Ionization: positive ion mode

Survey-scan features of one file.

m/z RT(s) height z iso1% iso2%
113.967 491 6.0e1 - - -
140.959 491 5.5e1 - - -
101.968 492 4.1e1 - - -
187.930 494 2.4e1 - - -
186.970 496 5.4e1 - - -
112.960 496 2.0e1 - - -
138.984 499 7.5e1 - - -
154.972 499 2.7e1 - - -
182.968 504 2.7e1 - - -
114.971 504 2.4e1 - - -
141.961 506 4.1e1 - - -
178.992 512 2.0e1 - - -
133.980 515 4.6e1 - - -
100.961 517 2.2e1 - - -
125.969 518 3.4e1 - - -
187.932 518 2.4e1 - - -
243.891 518 2.1e1 - - -
100.511 520 2.6e2 - - -
141.001 520 5.0e1 - - -
112.021 520 4.5e1 - - -
101.510 522 5.0e1 - - -
139.992 522 3.7e1 - - -
111.021 526 9.8e1 - - -
184.932 526 2.0e1 - - -
142.995 527 2.1e1 - - -
140.958 529 4.6e1 - - -
112.018 529 2.2e1 - - -
139.990 530 2.9e1 - - -
187.933 530 2.5e1 - - -
140.997 532 5.8e1 - - -
135.975 533 2.2e1 - - -
184.990 534 5.5e1 - - -
139.992 535 3.4e1 - - -
154.971 536 3.1e1 - - -
475.263 539 6.2e1 - - -
489.267 539 3.1e1 - - -
114.970 539 2.5e1 - - -
202.992 539 2.5e1 - - -
121.068 540 2.0e2 - - -
105.073 540 1.2e2 - - -
488.283 540 7.1e1 - - -
405.215 540 4.4e1 - - -
369.179 540 4.1e1 - - -
486.111 540 3.7e1 - - -
355.119 540 3.2e1 - - -
186.994 540 2.3e1 - - -
467.233 543 3.5e1 - - -
182.969 544 2.6e1 - - -
142.998 544 2.1e1 - - -
474.262 545 1.8e2 - - -
432.247 545 5.5e1 1 28 -
112.019 545 2.7e1 - - -
154.974 545 2.4e1 - - -
267.130 546 7.5e1 - - -
488.277 546 7.5e1 - - -
419.236 546 5.6e1 - - -
489.119 547 1.3e2 1 38 47
323.051 547 9.7e1 1 19 36
140.956 547 4.0e1 - - -
222.056 547 3.5e1 - - -
466.236 548 1.4e2 - - -
267.133 548 7.1e1 - - -
790.402 548 6.1e1 1 54 -
281.110 548 4.2e1 1 24 -
471.265 548 3.1e1 - - -
415.147 548 3.0e1 2 58 -
237.014 548 2.1e1 - - -
388.194 549 3.3e2 1 19 -
418.234 549 1.8e2 - - -
409.171 549 4.1e1 - - -
172.981 549 2.5e1 - - -
432.255 550 4.5e1 - - -
133.980 553 4.0e1 - - -
140.954 555 3.6e1 - - -
186.962 555 3.5e1 - - -
113.967 557 6.1e1 - - -
137.969 558 4.1e1 - - -
184.933 558 2.3e1 - - -
141.963 561 5.0e1 - - -
114.970 563 2.2e1 - - -
184.993 566 5.9e1 - - -
154.969 569 2.3e1 - - -
135.974 571 2.3e1 - - -
140.956 572 4.6e1 - - -
178.999 572 2.0e1 - - -
187.932 573 3.1e1 - - -
125.969 573 2.6e1 - - -
101.973 576 3.2e1 - - -
141.000 578 3.8e1 - - -
182.970 578 2.5e1 - - -
125.966 587 2.2e1 - - -
243.890 588 2.9e1 - - -
142.997 593 2.3e1 - - -
111.021 598 1.2e2 - - -
112.019 598 5.7e1 - - -
185.930 598 2.1e1 - - -
182.968 600 2.8e1 - - -
101.971 602 3.5e1 - - -
140.955 604 3.0e1 - - -
243.895 605 2.4e1 - - -
141.964 606 4.8e1 - - -
112.019 608 5.1e1 - - -
243.890 608 2.7e1 - - -
186.976 609 5.0e1 - - -
187.932 609 2.4e1 - - -
253.225 611 3.1e1 - - -
253.221 614 2.7e1 - - -
187.929 618 2.4e1 - - -
125.968 619 2.6e1 - - -
135.973 619 2.1e1 - - -
140.957 620 3.8e1 - - -
182.967 622 2.8e1 - - -
154.975 625 2.4e1 - - -
184.930 625 2.1e1 - - -
138.984 626 6.3e1 - - -
140.993 628 5.8e1 - - -
158.966 631 4.5e1 - - -
111.021 635 1.3e2 - - -
112.019 635 7.7e1 - - -
137.971 635 3.2e1 - - -
243.894 635 3.1e1 - - -
184.991 637 5.7e1 - - -
140.955 637 3.0e1 - - -
137.968 639 3.0e1 - - -
187.928 640 2.3e1 - - -
140.996 642 5.3e1 - - -
243.889 642 3.0e1 - - -
101.969 643 3.6e1 - - -
243.895 646 2.5e1 - - -
145.959 648 6.1e1 - - -
125.969 652 2.3e1 - - -
187.932 653 2.6e1 - - -
139.992 654 4.4e1 - - -
135.975 654 2.2e1 - - -
141.963 657 3.8e1 - - -
133.979 659 4.2e1 - - -
187.934 660 2.3e1 - - -
140.999 663 4.8e1 - - -
137.970 663 3.0e1 - - -
133.982 667 3.2e1 - - -
243.892 670 3.5e1 - - -
140.996 674 5.3e1 - - -
133.979 677 3.8e1 - - -
141.962 677 3.4e1 - - -
137.969 683 2.7e1 - - -
138.983 688 6.0e1 - - -
158.964 689 3.3e1 - - -
154.969 690 2.1e1 - - -
101.969 693 3.5e1 - - -
158.968 693 3.1e1 - - -
112.020 694 5.1e1 - - -
101.012 694 4.4e1 - - -
141.966 696 3.2e1 - - -
100.015 702 6.4e1 - - -
184.989 702 5.2e1 - - -
182.968 702 3.0e1 - - -
101.075 702 2.0e1 - - -
140.993 705 5.3e1 - - -
141.965 708 3.5e1 - - -
187.930 708 2.3e1 - - -
112.019 711 6.9e1 - - -
141.000 713 4.7e1 - - -
528.429 715 2.5e1 - - -
243.894 716 4.1e1 - - -
528.418 716 2.8e1 - - -
111.021 717 1.6e2 - - -
440.366 718 2.7e1 1 44 -
184.991 722 6.0e1 - - -
182.970 725 2.9e1 - - -
101.014 727 3.5e1 - - -
186.989 727 2.5e1 - - -
101.969 728 4.2e1 - - -
440.374 728 2.1e1 - - -
186.985 730 3.3e1 - - -
138.983 734 6.1e1 - - -
139.992 735 4.1e1 - - -
133.978 735 3.1e1 - - -
140.995 736 5.3e1 - - -
154.971 736 2.1e1 - - -
101.075 739 2.2e1 - - -
135.972 740 2.1e1 - - -
182.965 741 3.3e1 - - -
186.986 746 2.7e1 - - -
141.959 746 2.3e1 - - -
141.000 747 4.5e1 - - -
101.073 747 2.2e1 - - -
373.109 749 3.0e1 - - -
297.088 750 3.2e1 - - -
279.170 750 2.2e1 - - -
149.029 751 5.6e1 - - -
279.166 752 3.6e1 - - -
205.090 752 2.7e1 - - -
276.059 752 2.5e1 - - -
381.095 752 2.0e1 - - -
142.994 756 2.4e1 - - -
243.890 761 3.2e1 - - -
112.019 762 5.5e1 - - -
100.962 762 2.2e1 - - -
133.980 767 4.0e1 - - -
141.962 768 2.3e1 - - -
